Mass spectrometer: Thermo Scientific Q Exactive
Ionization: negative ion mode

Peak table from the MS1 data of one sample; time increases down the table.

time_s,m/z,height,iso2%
902,105.955,2.1e5,-
903,156.998,1.5e5,-
905,105.955,2.0e5,-
906,148.906,1.1e5,-
907,237.950,5.9e4,-
907,101.981,5.1e4,-
907,119.077,2.6e5,6
907,141.071,6.2e4,-
908,126.905,2.7e5,-
908,118.993,2.5e5,-
908,313.931,6.9e4,-
908,162.960,4.7e4,-
909,181.009,9.7e4,-
910,135.045,1.0e5,-
910,97.001,5.8e4,-
910,200.955,5.6e4,-
910,140.964,5.6e4,-
910,96.939,5.4e4,-
911,105.955,2.4e5,-
912,154.947,4.8e4,-
913,118.993,2.5e5,-
913,172.958,1.9e5,-
913,148.906,1.1e5,-
914,119.076,2.5e5,-
914,135.045,9.8e4,-
914,238.910,6.4e4,-
917,238.877,1.1e5,-
917,141.071,5.0e4,-
917,158.944,4.7e4,-
917,105.955,2.5e5,-
918,278.000,1.3e5,-
918,260.892,4.6e4,-
919,236.879,1.4e5,-
919,247.843,4.9e4,-
919,119.077,5.0e5,-
919,183.004,2.7e5,-
919,105.955,2.6e5,-
919,118.992,2.1e5,-
919,99.009,1.2e5,-
919,141.071,9.2e4,-
919,97.000,7.9e4,-
919,282.958,6.1e4,-
919,118.030,6.1e4,-
919,123.946,5.0e4,-
919,89.051,4.7e4,-
920,94.972,3.2e5,-
920,117.056,3.1e5,-
920,100.004,2.4e5,-
920,111.020,2.3e5,-
920,137.036,2.0e5,-
920,144.045,1.8e5,-
920,72.993,1.8e5,-
920,112.041,1.8e5,-
920,122.025,1.6e5,-
920,113.025,1.4e5,-
920,92.025,1.3e5,-
920,123.056,1.0e5,-
920,136.040,1.0e5,-
920,143.991,9.5e4,-
920,145.087,8.5e4,-
920,110.036,7.9e4,-
920,127.015,7.6e4,-
920,112.999,7.2e4,-
920,107.036,6.6e4,-
920,110.025,6.3e4,-
920,141.030,6.3e4,-
920,98.974,6.2e4,-
920,120.041,5.4e4,-
920,130.059,5.0e4,-
920,260.976,1.5e5,-
920,105.019,1.4e5,-
920,204.087,9.8e4,-
920,223.020,9.0e4,-
920,133.051,6.1e4,-
920,127.001,5.8e4,-
921,264.109,1.3e5,-
921,253.144,5.4e4,-
921,123.858,5.3e4,-
922,298.931,1.3e5,-
922,98.974,7.4e4,-
922,132.868,4.4e5,-
922,119.077,4.0e5,-
922,134.865,2.6e5,-
922,134.866,1.7e5,-
922,136.863,1.2e5,-
922,98.967,1.1e5,-
922,157.062,7.5e4,-
924,156.998,1.1e5,-
924,136.892,6.8e4,-
925,188.073,6.5e4,-
925,247.990,6.2e4,-
925,116.973,4.7e4,-
925,92.011,2.4e5,-
925,130.051,1.5e5,-
925,140.963,9.5e4,-
925,74.988,6.4e4,-
925,158.082,5.7e4,-
925,175.061,4.8e4,-
925,149.047,4.8e4,-
925,94.991,4.7e4,-
